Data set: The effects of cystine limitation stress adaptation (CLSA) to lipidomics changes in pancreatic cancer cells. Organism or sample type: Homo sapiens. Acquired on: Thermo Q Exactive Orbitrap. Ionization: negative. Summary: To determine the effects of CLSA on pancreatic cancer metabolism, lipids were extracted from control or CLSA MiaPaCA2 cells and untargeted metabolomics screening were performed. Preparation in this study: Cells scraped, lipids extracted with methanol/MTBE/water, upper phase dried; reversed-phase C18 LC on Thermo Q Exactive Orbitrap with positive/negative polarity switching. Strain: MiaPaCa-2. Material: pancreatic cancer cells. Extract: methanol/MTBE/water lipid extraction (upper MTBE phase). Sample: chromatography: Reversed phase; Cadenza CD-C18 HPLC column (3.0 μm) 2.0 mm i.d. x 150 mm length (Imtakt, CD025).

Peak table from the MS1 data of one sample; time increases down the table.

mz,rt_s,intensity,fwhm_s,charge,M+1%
461.1665,172,5.6e4,23,-,-
172.0706,172,5.5e4,21,-,-
172.0988,172,5.5e4,65,-,-
498.2631,175,4.1e5,16,1,28
422.1672,175,8.8e4,30,-,-
255.1161,175,7.8e4,14,-,-
429.3129,175,7.8e4,11,-,-
277.0931,175,6.4e4,99,-,-
433.0126,175,4.9e4,19,-,-
311.1691,177,4.1e5,23,1,22
554.2491,177,5.7e4,43,-,-
453.1984,177,5.6e4,62,-,-
555.2678,177,4.9e4,48,-,-
450.1624,177,4.8e4,34,-,-
221.1553,179,5.6e5,11,1,13
291.1604,179,1.9e5,21,-,-
513.2533,179,1.9e5,34,-,-
394.9766,179,1.1e5,34,-,-
419.2446,179,9.2e4,11,-,-
279.1638,179,8.3e4,14,-,-
444.9732,179,7.2e4,56,-,-
267.1604,179,7.2e4,9,-,-
298.2472,179,6.8e4,21,-,-
434.2378,179,6.6e4,13,-,-
343.2495,179,5.6e4,37,-,-
498.2200,179,5.3e4,33,-,-
258.0385,179,5.0e4,47,-,-
653.3044,181,1.3e5,24,1,33
350.1098,181,1.1e5,38,-,-
307.1953,181,1.1e5,13,-,-
416.3025,181,9.8e4,11,-,-
481.3542,181,9.0e4,21,-,-
299.2595,181,8.1e4,19,-,-
619.2933,181,7.8e4,15,-,-
464.1780,181,7.0e4,17,-,-
393.2500,181,6.8e4,9,-,-
494.2255,181,6.6e4,32,-,-
343.1767,181,5.9e4,19,-,-
357.1190,181,5.8e4,33,-,-
434.1672,181,5.8e4,29,-,-
420.1518,181,5.3e4,29,-,-
378.1409,183,1.3e5,40,-,-
415.3187,183,6.5e4,11,-,-
552.2729,183,6.2e4,27,-,-
338.1097,183,5.8e4,24,-,-
403.1234,183,5.6e4,120,-,-
212.9799,183,5.1e4,39,-,-
353.2008,186,9.3e4,15,-,-
419.3022,186,6.2e4,10,-,-
437.0237,186,6.2e4,31,-,-
480.2094,186,5.8e4,32,-,-
259.1552,186,5.6e4,37,-,-
443.1927,186,5.5e4,17,-,-
221.0673,186,5.4e4,44,-,-
249.1498,188,2.7e5,17,1,16
315.2182,188,1.2e5,41,-,-
334.1147,188,1.2e5,24,-,-
528.2735,188,1.1e5,20,-,-
417.2866,188,8.8e4,24,-,-
225.1138,188,7.5e4,28,-,-
355.2968,188,6.5e4,10,-,-
183.1034,188,6.3e4,53,-,-
186.0861,188,5.6e4,29,-,-
531.2076,188,5.2e4,34,-,-
495.2451,188,4.9e4,19,-,-
612.3339,190,2.8e5,20,1,31
496.2040,190,6.7e4,33,-,-
514.2563,190,6.0e4,24,-,-
320.0991,190,5.8e4,22,-,-
257.9393,190,5.6e4,26,-,-
391.0019,190,5.6e4,46,-,-
232.0912,190,5.4e4,89,-,-
186.1143,190,5.1e4,38,-,-
512.2998,194,4.8e5,15,1,29
277.1447,194,1.7e5,19,-,-
442.3179,194,1.4e5,13,-,-
410.2380,194,1.2e5,13,-,-
280.1557,194,1.1e5,13,-,-
445.1719,194,8.9e4,62,-,-
419.0516,194,6.4e4,20,-,-
487.2188,194,6.1e4,44,-,-
176.8442,194,5.7e4,43,-,-
366.1412,194,5.7e4,28,-,-
362.1547,194,5.1e4,37,-,-
327.2545,194,4.9e4,20,-,-
801.9891,196,1.6e5,17,-,-
285.2437,196,1.3e5,26,-,-
159.9766,196,1.2e5,19,-,-
307.1402,196,1.1e5,37,-,-
397.2274,196,1.0e5,11,-,-
431.1557,196,1.0e5,34,-,-
385.1124,196,8.9e4,31,-,-
401.1074,196,8.2e4,61,-,-
441.2529,196,7.9e4,11,-,-
249.0983,196,7.9e4,20,-,-
145.9246,196,7.0e4,15,-,-
311.2595,196,6.8e4,13,-,-
257.0059,196,6.5e4,28,-,-
417.1399,196,6.0e4,68,-,-
159.0083,196,6.0e4,7,-,-
376.1702,196,6.0e4,30,-,-
455.0143,196,6.0e4,35,-,-
575.2723,196,5.8e4,33,-,-
341.1243,196,5.6e4,50,-,-
189.9219,196,5.1e4,15,-,-
325.1848,199,4.5e5,28,1,27
784.9993,199,4.1e5,19,1,20
363.1943,199,9.4e4,9,-,-
517.2292,199,8.6e4,15,-,-
401.1452,199,8.3e4,37,-,-
490.3158,199,8.1e4,12,-,-
386.2375,199,7.9e4,15,-,-
371.2444,199,7.0e4,13,-,-
451.2193,199,6.8e4,36,-,-
577.2514,199,6.7e4,19,-,-
507.2448,199,5.2e4,24,-,-
313.1450,201,1.6e5,9,-,-
283.2282,201,1.3e5,28,-,-
435.2242,201,8.1e4,17,-,-
363.1304,201,8.1e4,28,-,-
451.2673,201,7.8e4,23,-,-
591.2673,201,7.2e4,23,-,-
381.3129,203,3.3e5,15,1,28
257.1762,203,1.6e5,19,-,-
592.2677,203,1.6e5,21,-,-
503.2141,203,1.4e5,15,-,-
189.0413,203,1.1e5,28,-,-
429.1389,203,8.9e4,21,-,-
191.9471,203,7.6e4,47,-,-
501.1971,203,5.1e4,36,-,-
421.2238,205,2.6e5,21,-,-
496.3050,205,1.3e5,13,-,-
164.9578,205,1.1e5,55,-,-
288.1820,205,1.0e5,13,-,-
459.1493,205,1.0e5,10,-,-
301.0932,205,9.5e4,29,-,-
519.2085,205,4.9e4,12,-,-
313.2752,205,4.9e4,9,-,-
451.0393,205,4.8e4,30,-,-
450.2632,209,2.8e5,26,-,-
409.2367,209,1.4e5,16,-,-
190.9293,209,1.4e5,26,-,-
375.1302,209,1.2e5,26,-,-
291.1453,209,1.1e5,22,-,-
337.0300,209,1.0e5,12,-,-
429.1773,209,8.7e4,15,-,-
431.3287,211,4.1e5,15,1,26
295.2282,211,8.5e4,43,-,-
306.1280,211,8.0e4,24,-,-
175.9603,211,6.9e4,66,-,-
243.1968,213,4.9e5,14,-,-
568.2676,213,3.5e5,24,1,39
636.2563,213,1.2e5,19,-,-
274.1450,213,7.3e4,12,-,-
445.1337,213,7.0e4,52,-,-
476.2789,217,2.9e5,29,1,29
614.3493,217,1.8e5,24,1,37
594.2827,217,1.2e5,26,-,-
167.0723,217,1.0e5,18,-,-
466.1939,217,8.1e4,31,-,-
264.9345,217,7.4e4,25,-,-
389.1077,217,7.2e4,26,-,-
385.1509,217,7.1e4,20,-,-
563.2733,217,6.8e4,27,-,-
322.1148,217,6.7e4,24,-,-
564.3324,220,3.7e5,26,1,37
403.2496,220,1.2e5,17,-,-
415.1982,220,1.1e5,17,-,-
387.1294,220,7.8e4,20,-,-
621.2792,220,7.7e4,48,-,-
476.3155,220,7.4e4,26,-,-
375.2030,220,6.9e4,47,-,-
447.1504,220,6.8e4,52,-,-
561.2191,220,6.7e4,20,-,-
257.2126,222,1.3e5,20,-,-
653.3042,222,1.3e5,18,-,-
423.0083,222,6.9e4,15,-,-
535.2759,222,6.4e4,38,-,-
242.1767,222,6.1e4,36,-,-
343.2495,225,1.1e5,58,-,-
496.2043,225,7.3e4,14,-,-
351.0092,225,7.1e4,24,-,-
492.2091,225,6.9e4,24,-,-
349.1874,225,6.7e4,55,-,-
190.0155,225,6.7e4,21,-,-
320.0992,225,6.7e4,46,-,-
216.0136,225,6.4e4,18,-,-
254.9393,225,6.0e4,18,-,-
583.2620,225,5.5e4,17,-,-
299.2595,227,6.0e5,20,1,23
297.2439,227,5.7e5,24,1,21
178.9583,227,2.9e5,354,-,-
408.2528,227,9.4e4,14,-,-
275.0774,227,8.5e4,42,-,-
539.2705,227,7.3e4,42,-,-
563.2357,227,6.3e4,83,-,-
378.1537,229,1.7e5,21,-,-
421.2605,229,1.0e5,13,-,-
263.0773,229,8.9e4,9,-,-
371.0967,229,6.3e4,67,-,-
424.1832,229,5.9e4,12,-,-
627.2897,229,5.6e4,25,-,-
159.9765,232,2.3e5,20,-,-
526.3148,232,9.8e4,21,-,-
260.1222,232,7.7e4,32,-,-
153.0567,232,7.4e4,42,-,-
260.9164,232,5.7e4,25,-,-
339.2005,234,1.7e5,31,-,-
156.9819,234,1.2e5,25,-,-
188.1017,234,9.0e4,19,-,-
511.2401,234,5.2e4,42,-,-
376.1704,234,5.1e4,23,-,-
145.9246,237,9.9e4,25,-,-
257.9394,237,5.4e4,12,-,-
510.3206,238,4.4e5,15,1,23
509.3366,238,9.6e4,11,-,-
415.1232,238,5.8e4,42,-,-
473.1653,238,5.3e4,42,-,-
287.0774,238,5.2e4,60,-,-
327.1566,241,1.2e5,30,-,-
552.3301,241,1.1e5,13,-,-
590.3478,241,9.5e4,28,-,-
270.2157,241,7.8e4,18,-,-
316.2497,241,6.3e4,8,-,-
172.0989,241,6.2e4,30,-,-
271.1553,241,5.8e4,64,-,-
469.0299,241,5.6e4,9,-,-
327.2544,241,5.4e4,36,-,-
301.0120,241,5.3e4,33,-,-
502.2945,243,2.3e5,33,1,34
223.0205,243,9.3e4,9,-,-
424.1466,243,7.6e4,21,-,-
166.0518,243,7.2e4,23,-,-
338.1098,243,6.7e4,46,-,-
501.1966,243,5.9e4,10,-,-
468.1732,243,5.2e4,26,-,-
220.9686,245,1.2e5,19,-,-
378.1410,245,1.2e5,27,-,-
305.1609,245,1.2e5,24,-,-
433.3443,245,1.2e5,14,-,-
423.1881,245,9.7e4,28,-,-
274.1016,245,9.7e4,19,-,-
475.1820,245,9.5e4,20,-,-
319.1039,245,9.1e4,43,-,-
496.2041,245,8.9e4,16,-,-
159.0308,245,7.7e4,26,-,-
494.2249,245,7.5e4,26,-,-
461.1666,245,6.7e4,63,-,-
160.9770,245,6.6e4,63,-,-
450.1621,245,6.6e4,36,-,-
202.0810,245,6.3e4,40,-,-
333.2207,245,6.2e4,21,-,-
249.0981,245,5.9e4,23,-,-
589.2513,245,5.9e4,20,-,-
494.1885,245,5.8e4,14,-,-
258.0385,245,5.5e4,55,-,-
449.1668,245,5.5e4,23,-,-
255.1605,245,5.2e4,45,-,-
199.1711,247,1.4e5,14,-,-
349.2060,247,1.3e5,20,-,-
364.1254,247,1.0e5,18,-,-
205.0724,247,8.9e4,59,-,-
470.1884,247,8.3e4,22,-,-
444.9733,247,7.8e4,13,-,-
434.1676,247,7.3e4,13,-,-
361.1870,247,6.7e4,12,-,-
545.2236,247,6.6e4,8,-,-
492.2096,247,6.6e4,30,-,-
519.2086,247,6.5e4,13,-,-
478.1938,247,6.4e4,27,-,-
335.1715,247,6.3e4,23,-,-
405.1403,247,6.1e4,26,-,-
191.0145,247,6.0e4,16,-,-
424.1829,247,5.8e4,16,-,-
365.1462,247,5.0e4,42,-,-
535.3520,249,3.3e5,14,1,27
473.2832,249,2.4e5,16,-,-
433.2086,249,1.5e5,128,-,-
389.1458,249,1.3e5,30,-,-
337.2062,249,1.3e5,16,-,-
510.2200,249,1.1e5,23,-,-
454.1936,249,1.1e5,28,-,-
526.2145,249,1.0e5,18,-,-
334.1147,249,1.0e5,50,-,-
396.1516,249,9.9e4,33,-,-
352.1255,249,9.4e4,23,-,-
482.1883,249,8.7e4,16,-,-
341.0048,249,8.7e4,99,-,-
464.2789,249,8.2e4,18,-,-
508.2044,249,7.4e4,21,-,-
435.2242,249,7.2e4,28,-,-
371.1351,249,7.2e4,33,-,-
254.9394,249,7.1e4,20,-,-
269.1395,249,6.9e4,53,-,-
346.1595,249,6.7e4,21,-,-
438.1622,249,6.5e4,20,-,-
522.2839,249,6.4e4,23,-,-
577.2513,249,6.2e4,16,-,-
555.2674,249,6.1e4,18,-,-
498.2201,249,6.0e4,35,-,-
607.2623,249,6.0e4,26,-,-
380.1206,249,5.9e4,14,-,-
349.1145,249,5.7e4,16,-,-
366.1410,249,5.6e4,19,-,-
341.1611,249,5.5e4,28,-,-
388.2535,252,3.7e5,19,1,27
307.1953,252,2.3e5,17,-,-
452.1779,252,1.9e5,28,-,-
339.2912,252,1.6e5,17,-,-
344.9796,252,1.5e5,316,-,-
436.1820,252,1.4e5,25,-,-
285.0983,252,1.2e5,30,-,-
503.1756,252,9.3e4,28,-,-
380.1568,252,8.8e4,23,-,-
463.1822,252,8.6e4,18,-,-
459.2241,252,8.5e4,25,-,-
375.2031,252,8.3e4,10,-,-
464.1777,252,7.7e4,17,-,-
410.1675,252,7.5e4,12,-,-
232.9449,252,7.2e4,21,-,-
522.2199,252,6.7e4,19,-,-
174.0497,252,6.5e4,28,-,-
457.1712,252,6.0e4,30,-,-
215.1658,252,5.7e4,17,-,-
406.1362,252,5.7e4,50,-,-
326.9045,252,5.5e4,22,-,-
164.0364,252,5.3e4,12,-,-
394.1361,254,1.1e5,25,-,-
549.2553,254,1.1e5,21,-,-
597.3061,254,1.0e5,17,-,-
466.1934,254,9.1e4,30,-,-
422.2683,254,9.0e4,15,-,-
165.0202,254,6.7e4,26,-,-
480.2092,254,6.6e4,49,-,-
450.1985,254,6.6e4,21,-,-
212.9799,254,5.2e4,40,-,-
323.1352,257,6.0e4,99,-,-
233.0672,257,5.8e4,9,-,-
584.2583,257,5.7e4,15,-,-
241.1814,257,5.4e4,19,-,-
242.1766,257,5.3e4,15,-,-
605.2826,257,5.2e4,29,-,-
535.2760,257,5.1e4,27,-,-
378.9190,259,1.0e5,32,-,-
255.2332,259,8.3e4,31,-,-
515.2132,259,7.9e4,19,-,-
176.8442,259,7.3e4,27,-,-
165.0566,259,6.0e4,48,-,-
159.9765,262,1.7e5,19,-,-
517.1919,262,7.9e4,22,-,-
189.9219,262,7.4e4,21,-,-
357.1192,262,7.0e4,63,-,-
444.3339,264,4.4e5,16,1,26
279.1798,264,9.9e4,38,-,-
698.2908,267,5.5e5,23,1,38
727.3059,267,3.1e5,21,1,41
795.2792,267,2.2e5,16,1,47
437.0240,267,8.0e4,47,-,-
257.0061,267,7.1e4,9,-,-
253.1449,269,9.4e4,21,-,-
194.9250,269,7.3e4,42,-,-
278.1764,271,5.1e5,33,-,-
271.2280,271,1.9e5,21,-,-
385.1125,271,1.1e5,13,-,-
180.9902,271,1.1e5,42,-,-
671.2700,271,1.0e5,12,-,-
596.2983,271,7.6e4,20,-,-
437.2476,271,6.7e4,13,-,-
470.3493,273,3.5e5,21,1,39
452.2792,273,2.3e5,15,-,-
349.2422,273,1.6e5,32,-,-
174.0861,273,6.8e4,37,-,-
195.0670,273,6.6e4,49,-,-
164.9579,276,1.2e5,84,-,-
381.2321,276,1.1e5,16,-,-
241.0335,276,8.9e4,18,-,-
616.3654,276,8.5e4,28,-,-
191.9472,276,8.0e4,18,-,-
281.2487,276,6.8e4,27,-,-
452.3152,278,3.1e5,15,1,23
383.3285,278,2.1e5,16,-,-
464.2658,278,1.3e5,26,-,-
347.2445,278,1.3e5,15,-,-
167.0723,278,1.0e5,15,-,-
505.1922,278,7.2e4,18,-,-
269.2123,280,5.6e5,18,-,-
368.2814,280,1.5e5,9,-,-
423.0083,280,5.4e4,73,-,-
316.2134,282,2.7e5,25,-,-
351.2035,282,1.3e5,7,-,-
362.2189,282,1.2e5,16,-,-
257.1761,282,1.1e5,11,-,-
301.0932,282,1.0e5,20,-,-
577.2885,282,9.8e4,13,-,-
557.3225,285,9.9e4,12,-,-
443.1547,285,9.5e4,23,-,-
306.1280,285,7.6e4,33,-,-
608.3194,287,3.2e5,16,1,32
676.3099,287,1.4e5,12,-,-
563.2725,287,8.3e4,48,-,-
